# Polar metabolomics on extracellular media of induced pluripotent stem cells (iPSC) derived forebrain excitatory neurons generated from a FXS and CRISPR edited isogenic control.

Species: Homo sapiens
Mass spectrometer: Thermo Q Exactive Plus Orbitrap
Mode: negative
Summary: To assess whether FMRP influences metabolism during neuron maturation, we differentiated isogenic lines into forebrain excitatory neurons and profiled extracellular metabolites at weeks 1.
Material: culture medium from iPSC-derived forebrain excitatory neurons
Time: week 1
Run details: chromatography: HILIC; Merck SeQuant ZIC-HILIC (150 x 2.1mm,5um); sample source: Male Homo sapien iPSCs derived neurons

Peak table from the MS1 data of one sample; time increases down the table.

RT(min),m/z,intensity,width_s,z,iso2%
2.07,104.366,7.6e4,6,-,-
2.09,78.956,2.9e5,8,-,-
2.09,104.141,2.2e5,10,-,-
2.09,185.154,1.6e5,13,-,-
2.09,263.033,1.6e5,7,-,-
2.12,959.249,1.0e5,6,-,-
2.12,468.203,2.4e5,8,-,-
2.12,679.218,1.8e5,13,-,-
2.12,297.153,8.1e4,7,-,-
2.14,135.049,1.5e5,17,-,-
2.17,482.109,7.2e4,5,-,-
2.19,454.115,1.8e5,8,-,-
2.19,165.040,1.5e5,17,-,-
2.19,182.963,8.8e4,162,-,-
2.19,406.174,7.8e4,6,-,-
2.19,281.043,6.3e4,9,-,-
2.19,254.104,4.8e4,9,-,-
2.19,168.077,4.3e4,7,-,-
2.19,673.225,1.1e5,9,-,-
2.19,249.089,6.5e4,3,-,-
2.21,205.092,2.1e5,64,-,-
2.21,230.104,1.6e5,11,-,-
2.21,137.046,1.2e5,6,-,-
2.21,123.030,1.1e5,11,-,-
2.21,226.073,1.0e5,9,-,-
2.21,131.043,9.1e4,152,-,-
2.21,119.048,7.9e4,16,-,-
2.21,112.050,7.7e4,37,-,-
2.21,192.077,7.6e4,7,-,-
2.21,164.065,7.3e4,10,-,-
2.21,145.111,6.8e4,6,-,-
2.21,178.073,6.7e4,30,-,-
2.21,217.084,6.4e4,10,-,-
2.21,207.088,6.4e4,9,-,-
2.21,96.044,6.3e4,19,-,-
2.21,152.082,6.1e4,22,-,-
2.21,256.084,5.6e4,7,-,-
2.21,231.100,5.5e4,4,-,-
2.21,188.065,4.6e4,6,-,-
2.22,468.462,1.1e5,7,-,-
2.24,117.020,2.4e5,27,-,-
2.24,118.004,9.7e4,10,-,-
2.24,100.003,9.3e4,29,-,-
2.24,121.059,9.3e4,36,-,-
2.24,149.082,8.3e4,19,-,-
2.24,84.019,7.8e4,19,-,-
2.24,220.084,7.6e4,5,-,-
2.24,121.003,5.7e4,9,-,-
2.24,76.987,5.4e4,7,-,-
2.24,127.014,4.5e4,10,-,-
2.24,179.093,3.7e4,6,-,-
2.24,223.028,3.5e4,4,-,-
2.24,277.018,4.4e4,5,-,-
2.26,134.894,9.4e4,73,-,-
2.26,97.003,8.6e4,19,-,-
2.26,106.048,8.4e4,34,-,-
2.26,211.097,6.8e4,10,-,-
2.26,141.091,5.9e4,14,-,-
2.26,120.032,5.7e4,7,-,-
2.26,351.033,5.6e4,9,-,-
2.26,141.030,5.6e4,13,-,-
2.26,126.030,5.4e4,14,-,-
2.26,271.131,3.0e4,7,-,-
2.28,569.057,1.1e5,14,1,-
2.28,456.131,7.4e4,7,-,-
2.28,343.132,7.2e4,6,-,-
2.28,79.956,5.8e4,7,-,-
2.28,269.249,3.3e4,36,-,-
2.28,245.079,3.0e4,6,-,-
2.29,279.027,3.9e4,10,-,-
2.29,277.156,3.9e4,10,-,-
2.31,120.995,2.4e5,29,-,-
2.31,242.176,1.8e5,7,-,-
2.31,440.098,1.6e5,9,1,-
2.31,197.058,6.1e4,23,-,-
2.31,148.070,5.2e4,39,-,-
2.31,112.003,4.0e4,11,-,-
2.31,103.029,3.6e4,7,-,-
2.31,530.103,3.1e4,6,-,-
2.33,123.038,5.2e4,13,-,-
2.33,192.088,4.6e4,6,-,-
2.33,254.116,4.2e4,10,-,-
2.33,136.998,3.8e4,9,-,-
2.33,229.108,3.6e4,13,-,-
2.33,256.120,3.2e4,7,-,-
2.36,78.958,1.0e5,7,-,-
2.36,107.049,4.8e4,10,-,-
2.36,124.039,4.7e4,10,-,-
2.36,243.124,3.0e4,6,-,-
2.36,341.281,3.5e4,9,-,-
2.38,207.012,1.7e5,7,-,-
2.38,102.055,7.0e4,53,-,-
2.38,79.956,7.0e4,10,-,-
2.38,221.104,6.4e4,10,-,-
2.38,83.032,5.5e4,10,-,-
2.38,88.039,5.1e4,27,-,-
2.38,255.088,4.0e4,7,-,-
2.38,241.108,3.0e4,16,-,-
2.38,350.027,9.4e4,10,-,-
2.38,301.121,6.2e4,9,-,-
2.38,398.341,4.2e4,6,-,-
2.38,397.831,3.0e4,7,-,-
2.40,498.013,2.4e5,7,-,-
2.40,73.016,8.7e4,19,-,-
2.40,482.070,8.0e4,8,-,-
2.40,146.046,7.7e4,22,-,-
2.40,106.036,7.6e4,9,-,-
2.40,264.147,7.1e4,7,-,-
2.40,76.987,6.4e4,6,-,-
2.40,93.019,6.3e4,16,-,-
2.40,164.057,5.9e4,6,-,-
2.40,72.992,5.9e4,17,-,-
2.40,109.003,5.4e4,9,-,-
2.40,127.075,5.2e4,9,-,-
2.40,139.061,4.6e4,9,-,-
2.40,92.013,4.6e4,17,-,-
2.40,216.052,4.5e4,17,-,-
2.40,243.171,4.3e4,9,-,-
2.40,151.039,4.2e4,10,-,-
2.40,213.186,3.9e4,6,-,-
2.43,273.125,2.8e5,6,1,-
2.43,186.113,2.6e5,7,-,-
2.43,215.093,1.2e5,27,-,-
2.43,458.145,1.0e5,9,1,-
2.43,171.102,1.0e5,26,-,-
2.43,154.086,8.3e4,40,-,-
2.43,684.221,5.7e4,6,-,-
2.43,93.027,4.3e4,9,-,-
2.43,174.086,4.1e4,6,-,-
2.43,221.068,3.8e4,4,-,-
2.43,234.063,3.7e4,3,-,-
2.43,225.077,3.5e4,13,-,-
2.43,214.092,3.3e4,6,-,-
2.43,323.137,3.1e4,7,-,-
2.43,310.142,3.0e4,4,-,-
2.43,360.239,4.6e4,6,-,-
2.43,466.114,4.2e4,6,-,-
2.45,157.086,8.3e4,24,-,-
2.45,236.093,8.1e4,8,-,-
2.45,195.067,7.1e4,17,-,-
2.45,123.066,6.5e4,29,-,-
2.45,155.070,4.4e4,7,-,-
2.46,229.156,4.6e4,7,-,-
2.48,218.082,2.2e5,6,-,-
2.48,242.566,1.4e5,6,-,-
2.48,202.108,8.3e4,9,-,-
2.48,174.041,6.1e4,12,-,-
2.48,139.014,6.0e4,13,-,-
2.48,152.001,5.7e4,19,-,-
2.48,206.082,5.3e4,6,-,-
2.48,100.984,5.0e4,14,-,-
2.48,163.050,4.8e4,9,-,-
2.48,208.062,4.5e4,9,-,-
2.48,245.079,3.3e4,4,-,-
2.48,256.095,3.3e4,9,-,-
2.48,268.132,3.1e4,4,-,-
2.48,268.084,3.1e4,4,-,-
2.48,281.108,8.8e4,7,-,-
2.50,460.063,6.6e4,66,1,-
2.50,160.087,4.4e4,6,-,-
2.50,283.132,3.6e4,9,-,-
2.50,526.034,3.3e4,10,-,-
2.52,224.894,2.7e5,11,-,-
2.52,226.891,9.2e4,11,-,-
2.52,90.970,6.4e4,9,-,-
2.52,110.071,4.9e4,9,-,-
2.52,112.014,3.2e4,6,-,-
2.52,235.083,3.1e4,4,-,-
2.55,222.897,2.3e5,11,-,-
2.55,119.906,1.4e5,10,-,-
2.55,166.887,1.3e5,13,-,-
2.55,123.044,1.0e5,199,-,-
2.55,151.070,8.5e4,10,-,-
2.55,244.084,8.2e4,13,-,-
2.55,141.066,7.9e4,62,-,-
2.55,118.899,7.9e4,7,-,-
2.55,168.041,6.9e4,24,-,-
2.55,609.175,6.5e4,62,-,-
2.55,124.014,6.4e4,10,-,-
2.55,153.041,6.1e4,10,-,-
2.55,296.127,5.3e4,9,-,-
2.55,215.105,5.2e4,10,-,-
2.55,245.116,5.1e4,4,-,-
2.55,256.121,4.4e4,7,-,-
2.55,128.071,4.0e4,6,-,-
2.55,269.079,3.2e4,11,-,-
2.55,247.095,3.2e4,4,-,-
2.57,819.166,9.6e4,46,-,-
2.58,613.058,4.6e4,10,1,-
2.60,99.522,4.2e4,45,-,-
2.62,579.129,1.2e5,10,1,-
2.62,217.084,7.0e4,13,-,-
2.62,78.956,6.3e4,11,-,-
2.62,134.006,5.8e4,14,-,-
2.62,124.059,5.3e4,11,-,-
2.62,78.955,5.0e4,7,-,-
2.62,109.051,4.8e4,6,-,-
2.62,269.213,4.5e4,78,-,-
2.62,139.061,4.4e4,10,-,-
2.62,216.052,4.3e4,7,-,-
2.62,140.071,3.9e4,10,-,-
2.62,221.068,3.8e4,10,-,-
2.62,306.111,3.8e4,4,-,-
2.62,225.098,3.0e4,3,-,-
2.62,517.173,3.7e4,13,-,-
2.64,155.035,2.2e5,33,-,-
2.64,158.035,1.6e5,32,-,-
2.64,132.039,1.3e5,29,-,-
2.64,117.045,1.2e5,32,-,-
2.64,197.083,1.1e5,133,-,-
2.64,215.057,8.0e4,16,-,-
2.64,186.067,7.5e4,20,-,-
2.64,253.121,7.2e4,7,-,-
2.64,189.089,6.5e4,39,-,-
2.64,92.013,6.3e4,7,-,-
2.64,192.077,6.0e4,17,-,-
2.64,141.020,5.8e4,9,-,-
2.64,151.039,5.7e4,27,-,-
2.64,88.577,5.7e4,9,-,-
2.64,199.098,5.6e4,40,-,-
2.64,164.057,5.5e4,10,-,-
2.64,241.120,5.4e4,24,-,-
2.64,206.068,5.3e4,10,-,-
2.64,188.082,5.1e4,9,-,-
2.64,192.089,5.1e4,23,-,-
2.64,85.039,4.7e4,7,-,-
2.64,256.084,4.7e4,7,-,-
2.64,214.093,4.6e4,7,-,-
2.64,250.109,4.6e4,13,-,-
2.64,228.052,4.3e4,7,-,-
2.64,398.343,4.1e4,8,-,-
2.64,308.127,4.0e4,6,-,-
2.64,211.062,3.8e4,11,-,-
2.64,233.068,3.7e4,6,-,-
2.64,229.120,3.1e4,6,-,-
2.67,398.060,2.2e5,45,-,-
2.67,106.036,9.2e4,10,-,-
2.67,94.037,4.8e4,19,-,-
2.67,224.057,3.7e4,6,-,-
2.67,274.095,3.3e4,4,-,-
2.69,371.060,1.8e5,16,1,-
2.69,163.112,6.4e4,111,-,-
2.69,88.047,5.4e4,10,-,-
2.69,297.244,3.8e4,36,-,-
2.69,398.122,6.9e4,46,-,-
2.71,135.944,1.4e5,177,-,-
2.71,142.948,1.2e5,13,-,-
2.71,198.539,6.9e4,11,-,-
2.71,168.049,4.9e4,19,-,-
2.71,104.974,4.7e4,6,-,-
2.71,736.229,4.7e4,13,-,-
2.71,398.337,3.3e4,6,-,-
2.72,361.065,3.8e4,23,-,-
2.72,500.016,2.9e4,30,-,-
2.74,140.951,1.5e5,14,-,-
2.74,71.012,4.4e4,22,-,-
2.74,398.130,3.8e4,30,-,-
2.74,398.037,2.9e4,11,-,-
2.76,91.021,1.6e5,69,-,-
2.76,106.043,6.3e4,13,-,-
2.76,168.077,4.3e4,9,-,-
2.79,117.020,2.2e5,6,-,-
2.79,336.132,1.4e5,23,-,-
2.79,123.066,8.2e4,7,-,-
2.79,214.109,7.7e4,57,-,-
2.79,125.071,6.8e4,23,-,-
2.79,126.030,6.6e4,19,-,-
2.79,141.029,6.4e4,10,-,-
2.79,121.003,6.3e4,9,-,-
2.79,124.014,6.2e4,7,-,-
2.79,124.039,6.1e4,22,-,-
2.79,151.070,5.5e4,6,-,-
2.79,152.082,5.2e4,6,-,-
2.79,84.044,5.2e4,32,-,-
2.79,215.105,5.2e4,11,-,-
2.79,204.052,4.6e4,7,-,-
2.79,153.066,4.0e4,6,-,-
2.79,145.059,4.0e4,12,-,-
2.79,110.071,4.0e4,6,-,-
2.79,124.059,3.9e4,6,-,-
2.79,208.062,3.9e4,6,-,-
2.79,165.018,3.8e4,7,-,-
2.79,247.095,3.4e4,3,-,-
2.79,144.044,3.3e4,7,-,-
2.79,279.111,3.2e4,4,-,-
2.79,292.132,2.9e4,13,-,-
2.81,122.024,7.8e4,199,-,-
2.81,158.126,4.1e4,10,-,-
2.81,103.029,3.9e4,6,-,-
2.81,398.045,3.1e4,4,-,-
2.83,106.980,1.0e5,131,-,-
2.83,328.046,8.0e4,43,-,-
2.83,421.073,6.2e4,56,-,-
2.83,133.991,5.0e4,14,-,-
2.83,157.086,4.8e4,13,-,-
2.83,372.108,4.1e4,24,-,-
2.84,399.126,9.6e4,22,-,-
2.86,735.228,1.2e5,20,-,-
2.86,78.956,5.3e4,12,-,-
2.86,168.049,4.5e4,17,-,-
2.86,111.008,4.4e4,9,-,-
2.86,194.905,3.8e4,7,-,-
2.88,398.109,1.1e5,42,-,-
2.88,185.154,6.0e4,7,-,-
2.88,143.070,5.3e4,32,-,-
2.88,130.929,3.8e4,6,-,-
2.88,250.145,3.2e4,4,-,-
2.88,232.120,3.1e4,9,-,-
2.91,106.036,8.2e4,14,-,-
2.91,398.341,3.5e4,12,-,-
2.93,117.020,2.7e5,16,-,-
2.93,240.089,9.8e4,33,-,-
2.93,176.065,7.3e4,23,-,-
2.93,162.041,5.9e4,20,-,-
2.93,215.105,5.8e4,6,-,-
2.93,136.990,5.4e4,40,-,-
2.93,190.081,5.3e4,9,-,-
2.93,141.030,5.3e4,23,-,-
2.93,164.057,5.1e4,19,-,-
2.93,268.096,4.8e4,32,-,-
2.93,165.018,4.5e4,6,-,-
2.93,263.105,4.1e4,32,-,-
2.93,164.021,4.1e4,6,-,-
2.93,226.092,4.0e4,9,-,-
2.93,174.086,3.6e4,7,-,-
2.93,156.031,3.2e4,6,-,-
2.93,274.095,3.1e4,4,-,-
2.95,184.097,1.0e5,42,-,-
2.95,216.052,6.2e4,30,-,-
2.95,168.041,5.9e4,17,-,-
2.95,214.092,4.4e4,13,-,-
2.98,124.062,1.0e5,14,-,-
2.98,96.044,6.2e4,39,-,-
2.98,72.992,5.9e4,20,-,-
2.98,139.006,5.2e4,14,-,-
2.98,124.059,5.0e4,10,-,-
3.00,122.975,1.4e5,137,-,-
3.00,197.058,7.7e4,29,-,-
3.00,164.071,5.9e4,55,-,-
3.00,136.998,5.6e4,20,-,-
3.03,135.970,1.2e5,172,-,-
3.03,213.078,1.2e5,203,-,-
3.03,217.073,1.1e5,33,-,-
3.03,218.068,1.1e5,61,-,-
3.03,135.050,8.5e4,68,-,-
3.03,239.068,7.8e4,17,-,-
3.03,215.068,7.1e4,65,-,-
3.03,195.107,6.4e4,12,-,-
3.03,188.082,6.4e4,19,-,-
3.03,170.072,6.3e4,16,-,-
3.03,148.070,6.2e4,26,-,-
3.03,226.085,6.1e4,23,-,-
3.03,76.987,6.0e4,19,-,-
3.03,250.085,5.9e4,9,-,-
3.03,149.071,5.8e4,27,-,-
3.03,192.077,5.2e4,12,-,-
3.03,155.045,5.1e4,13,-,-
3.03,179.093,4.3e4,14,-,-
3.03,120.032,4.2e4,6,-,-
3.03,83.032,3.9e4,11,-,-
3.03,152.057,3.6e4,13,-,-
3.03,260.115,3.6e4,4,-,-
3.03,398.045,3.2e4,23,-,-
3.05,115.014,1.3e5,22,-,-
3.05,181.051,9.1e4,23,-,-
3.05,139.061,7.3e4,17,-,-
3.05,119.048,6.7e4,20,-,-
3.05,141.020,6.3e4,34,-,-
3.05,164.890,5.7e4,6,-,-
3.05,163.070,5.6e4,10,-,-
3.05,153.066,5.5e4,24,-,-
3.05,92.013,5.3e4,23,-,-
3.05,186.067,5.1e4,12,-,-
3.05,199.098,5.1e4,26,-,-
3.05,129.045,5.1e4,16,-,-
3.05,112.003,4.7e4,22,-,-
3.05,127.014,4.5e4,9,-,-
3.05,111.008,4.5e4,6,-,-
3.05,88.577,3.9e4,13,-,-
3.07,326.188,3.8e4,176,-,-
3.10,90.970,4.2e4,6,-,-
3.12,139.014,5.9e4,22,-,-
3.12,175.025,5.4e4,11,-,-
3.15,752.144,2.2e5,14,-,-
3.15,79.956,1.0e5,13,-,-
3.15,534.107,8.4e4,13,-,-
3.15,107.060,5.0e4,6,-,-
3.15,88.039,4.7e4,23,-,-
3.17,106.044,7.6e4,10,-,-
3.17,165.018,6.9e4,10,-,-
3.17,176.093,6.4e4,42,-,-
3.17,71.013,5.1e4,7,-,-
3.19,117.020,3.0e5,9,-,-
3.19,137.054,7.2e4,27,-,-
3.19,131.060,6.2e4,13,-,-
3.19,204.052,5.9e4,16,-,-
3.19,188.046,5.4e4,6,-,-
3.19,201.041,5.4e4,53,-,-
3.19,122.043,4.8e4,16,-,-
3.19,152.082,4.5e4,11,-,-
